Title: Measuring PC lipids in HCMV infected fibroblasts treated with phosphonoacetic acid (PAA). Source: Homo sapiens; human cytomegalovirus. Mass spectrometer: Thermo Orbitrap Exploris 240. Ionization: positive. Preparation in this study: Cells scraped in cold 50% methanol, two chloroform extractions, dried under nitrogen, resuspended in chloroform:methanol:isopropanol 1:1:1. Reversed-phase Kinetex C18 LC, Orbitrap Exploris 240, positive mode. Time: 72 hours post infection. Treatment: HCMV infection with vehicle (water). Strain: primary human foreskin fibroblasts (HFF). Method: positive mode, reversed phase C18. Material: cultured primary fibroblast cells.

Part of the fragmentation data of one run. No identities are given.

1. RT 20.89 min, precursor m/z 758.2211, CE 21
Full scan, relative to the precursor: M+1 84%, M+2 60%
102.128: 3; 116.853: 3; 149.045: 7; 160.961: 3; 217.210: 3; 221.084: 8; 225.044: 5; 281.051: 17;
295.103: 3; 299.062: 23; 341.018: 5; 355.071: 14; 359.028: 13; 415.037: 12; 425.677: 3; 429.087: 13;
495.742: 3; 503.108: 10; 758.221: 100

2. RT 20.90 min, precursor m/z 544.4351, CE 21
125.048: 59; 126.141: 63; 174.055: 62; 223.895: 73; 224.020: 100; 227.084: 88; 346.007: 65

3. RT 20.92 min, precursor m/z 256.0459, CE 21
125.107: 10; 194.009: 62; 256.046: 100

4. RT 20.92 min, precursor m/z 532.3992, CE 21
142.123: 100; 207.963: 27; 225.843: 32; 314.336: 26; 322.656: 29; 397.860: 27; 405.111: 28; 423.223: 27;
453.176: 28; 513.321: 28

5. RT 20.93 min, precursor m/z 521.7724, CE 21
97.081: 16; 158.207: 18; 165.044: 16; 330.844: 100; 521.771: 81

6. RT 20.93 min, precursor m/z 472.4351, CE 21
61.073: 89; 102.128: 100; 182.166: 89; 186.131: 72; 243.198: 81; 252.216: 77; 290.730: 86; 360.738: 90

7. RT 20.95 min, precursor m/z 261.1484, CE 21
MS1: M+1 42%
60.899: 96; 65.935: 96; 76.897: 93; 82.891: 87; 138.115: 100; 163.074: 99; 188.155: 84

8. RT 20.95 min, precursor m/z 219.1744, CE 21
144.089: 3; 176.985: 2; 219.174: 100

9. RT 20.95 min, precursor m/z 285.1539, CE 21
87.089: 9; 116.966: 45; 159.013: 61; 199.044: 11; 201.060: 43; 241.091: 27; 243.107: 84; 261.101: 8;
285.154: 100

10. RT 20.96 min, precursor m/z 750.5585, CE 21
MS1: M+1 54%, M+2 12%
88.112: 100; 551.331: 1; 607.388: 2; 663.453: 1; 750.558: 57

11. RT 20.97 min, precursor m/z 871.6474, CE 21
104.021: 15; 209.202: 100; 270.715: 16; 290.255: 16; 331.323: 14; 389.062: 14; 420.334: 13; 612.692: 17;
672.647: 13; 831.623: 16; 871.644: 21

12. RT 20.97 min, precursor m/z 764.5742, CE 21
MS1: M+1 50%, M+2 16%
102.128: 100; 551.329: 1; 764.574: 33

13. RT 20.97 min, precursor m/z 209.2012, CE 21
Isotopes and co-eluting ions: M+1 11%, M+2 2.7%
149.023: 4; 209.201: 100

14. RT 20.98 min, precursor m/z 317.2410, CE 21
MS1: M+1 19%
102.128: 100; 112.999: 8; 118.047: 8; 122.942: 8; 215.874: 8

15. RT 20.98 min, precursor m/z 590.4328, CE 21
98.955: 14; 102.128: 100; 132.010: 18; 133.998: 15; 330.845: 41; 590.431: 29

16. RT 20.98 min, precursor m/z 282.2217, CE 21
62.917: 4; 106.924: 4; 129.110: 4; 282.222: 100

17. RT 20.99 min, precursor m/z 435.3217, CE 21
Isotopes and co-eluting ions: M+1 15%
62.090: 31; 83.051: 34; 105.131: 31; 134.838: 34; 267.298: 31; 405.879: 39; 435.326: 100

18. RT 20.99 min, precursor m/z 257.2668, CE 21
152.004: 1; 172.128: 1; 195.012: 3; 257.267: 100

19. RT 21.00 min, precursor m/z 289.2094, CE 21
71.037: 9; 88.112: 100; 90.896: 11; 146.868: 10; 156.867: 11; 166.833: 12

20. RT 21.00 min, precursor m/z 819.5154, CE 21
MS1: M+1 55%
114.090: 66; 116.896: 57; 156.175: 100; 199.859: 66; 241.810: 59; 333.411: 67; 596.733: 60

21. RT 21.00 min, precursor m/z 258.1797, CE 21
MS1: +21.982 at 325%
125.901: 3; 132.843: 3; 196.005: 11; 258.179: 100

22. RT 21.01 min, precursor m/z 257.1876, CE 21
71.918: 1; 195.013: 2; 196.005: 1; 257.187: 100

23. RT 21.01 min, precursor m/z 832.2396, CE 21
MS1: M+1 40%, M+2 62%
106.946: 7; 107.022: 9; 107.069: 7; 149.045: 15; 162.075: 8; 221.084: 14; 239.095: 12; 281.051: 10;
299.061: 18; 315.779: 7; 332.741: 8; 355.070: 51; 359.029: 11; 429.088: 14; 469.826: 9; 556.121: 9;
607.127: 9; 624.166: 8; 625.077: 8; 685.437: 9; 765.097: 8; 817.070: 9; 832.240: 100

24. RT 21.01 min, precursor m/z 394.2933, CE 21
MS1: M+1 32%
74.988: 31; 76.104: 29; 149.023: 49; 150.026: 34; 209.117: 100; 247.956: 30; 394.298: 39

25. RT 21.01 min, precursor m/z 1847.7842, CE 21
162.314: 69; 184.583: 80; 190.017: 83; 253.449: 69; 296.567: 76; 350.963: 86; 537.780: 93; 1123.626: 94;
1671.501: 100

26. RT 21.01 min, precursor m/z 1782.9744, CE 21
153.444: 89; 191.753: 100; 293.488: 87; 306.225: 84; 390.044: 85; 411.513: 85; 436.186: 79; 643.248: 93;
1452.241: 93

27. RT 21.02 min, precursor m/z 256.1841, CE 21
88.076: 1; 125.107: 1; 194.009: 4; 256.184: 100

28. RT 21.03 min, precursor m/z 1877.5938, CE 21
274.293: 78; 487.771: 94; 525.239: 96; 735.248: 93; 1076.275: 87; 1155.198: 83; 1462.229: 86; 1808.174: 100

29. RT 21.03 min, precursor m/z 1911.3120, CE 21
175.129: 70; 195.725: 77; 210.469: 72; 299.912: 100; 344.225: 82; 644.378: 73; 997.197: 88; 1375.636: 82

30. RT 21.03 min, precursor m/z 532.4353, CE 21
63.061: 21; 123.936: 21; 142.122: 100; 300.976: 20

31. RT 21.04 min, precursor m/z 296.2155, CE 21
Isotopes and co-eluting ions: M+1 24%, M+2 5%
90.977: 2; 125.107: 21; 207.186: 42; 239.158: 1; 296.215: 100

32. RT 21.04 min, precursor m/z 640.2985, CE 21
102.128: 100; 103.131: 16; 110.985: 14; 142.017: 13; 163.961: 14; 165.073: 16; 252.032: 17; 297.197: 15;
538.538: 28

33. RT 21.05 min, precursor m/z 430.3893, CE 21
60.081: 15; 64.978: 12; 126.834: 7; 139.111: 6; 158.964: 100; 197.829: 8; 311.119: 7; 349.696: 8;
370.954: 7; 384.020: 7; 430.389: 12

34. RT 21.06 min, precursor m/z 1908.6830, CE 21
155.589: 80; 175.142: 74; 176.992: 77; 193.327: 76; 248.533: 94; 266.981: 79; 268.242: 93; 291.395: 100;
362.012: 89; 483.789: 88; 584.657: 80; 728.754: 83; 1005.557: 82

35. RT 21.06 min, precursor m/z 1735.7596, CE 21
227.591: 97; 413.880: 95; 1313.558: 100

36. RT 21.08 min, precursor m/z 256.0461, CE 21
125.107: 9; 194.009: 66; 256.046: 100

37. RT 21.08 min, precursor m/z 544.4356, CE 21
77.944: 74; 91.924: 61; 98.957: 100; 104.005: 79; 131.096: 66; 227.084: 96; 251.738: 69; 365.990: 71;
449.676: 70

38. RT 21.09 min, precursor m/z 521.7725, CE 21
58.024: 17; 90.947: 13; 158.049: 18; 247.154: 18; 330.844: 100; 363.093: 15; 394.954: 16; 521.771: 36

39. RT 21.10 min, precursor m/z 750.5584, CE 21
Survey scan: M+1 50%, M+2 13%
88.112: 100; 607.391: 1; 663.453: 1; 750.558: 57

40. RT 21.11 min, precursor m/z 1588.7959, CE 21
151.320: 100; 192.695: 64; 223.899: 59; 229.855: 73; 265.547: 66; 485.172: 66; 595.700: 85; 806.677: 75;
932.948: 82; 1130.236: 75; 1268.802: 73

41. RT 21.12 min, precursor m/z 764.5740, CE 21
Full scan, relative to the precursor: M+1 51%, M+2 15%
102.128: 100; 663.454: 1; 764.574: 33

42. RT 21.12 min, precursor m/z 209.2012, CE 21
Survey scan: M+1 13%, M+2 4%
149.023: 4; 167.034: 1; 209.201: 100

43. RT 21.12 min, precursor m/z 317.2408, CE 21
102.128: 100; 137.949: 9; 266.231: 8

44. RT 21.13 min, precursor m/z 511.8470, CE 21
77.105: 44; 84.018: 47; 129.121: 46; 133.085: 72; 181.057: 44; 216.881: 61; 327.200: 74; 341.689: 49;
406.792: 100; 437.281: 48

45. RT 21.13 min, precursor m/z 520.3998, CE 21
68.047: 96; 87.922: 84; 116.920: 94; 332.332: 100

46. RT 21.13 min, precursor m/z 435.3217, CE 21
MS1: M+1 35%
57.679: 20; 65.548: 19; 71.108: 16; 77.319: 16; 80.983: 17; 89.664: 15; 108.829: 17; 153.411: 17;
166.466: 16; 300.610: 18; 435.326: 100

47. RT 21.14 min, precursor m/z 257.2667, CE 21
79.065: 1; 130.981: 1; 162.854: 1; 195.013: 3; 196.006: 2; 197.213: 1; 257.267: 100

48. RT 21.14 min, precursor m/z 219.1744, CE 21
67.040: 2; 87.934: 2; 175.936: 2; 219.174: 100

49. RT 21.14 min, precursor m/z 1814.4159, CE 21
169.999: 100; 218.168: 85; 308.517: 88; 332.312: 82; 337.641: 89; 392.200: 76; 426.331: 71; 562.759: 90;
568.939: 81; 605.658: 91

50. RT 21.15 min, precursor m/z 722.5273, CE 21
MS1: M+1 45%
77.059: 2; 253.229: 2; 275.069: 2; 457.054: 3; 458.334: 3; 495.265: 9; 551.329: 17; 554.320: 3;
557.136: 3; 607.391: 29; 657.108: 3; 663.454: 37; 722.527: 100

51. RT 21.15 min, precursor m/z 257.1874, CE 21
160.069: 1; 195.012: 3; 196.006: 1; 257.188: 100
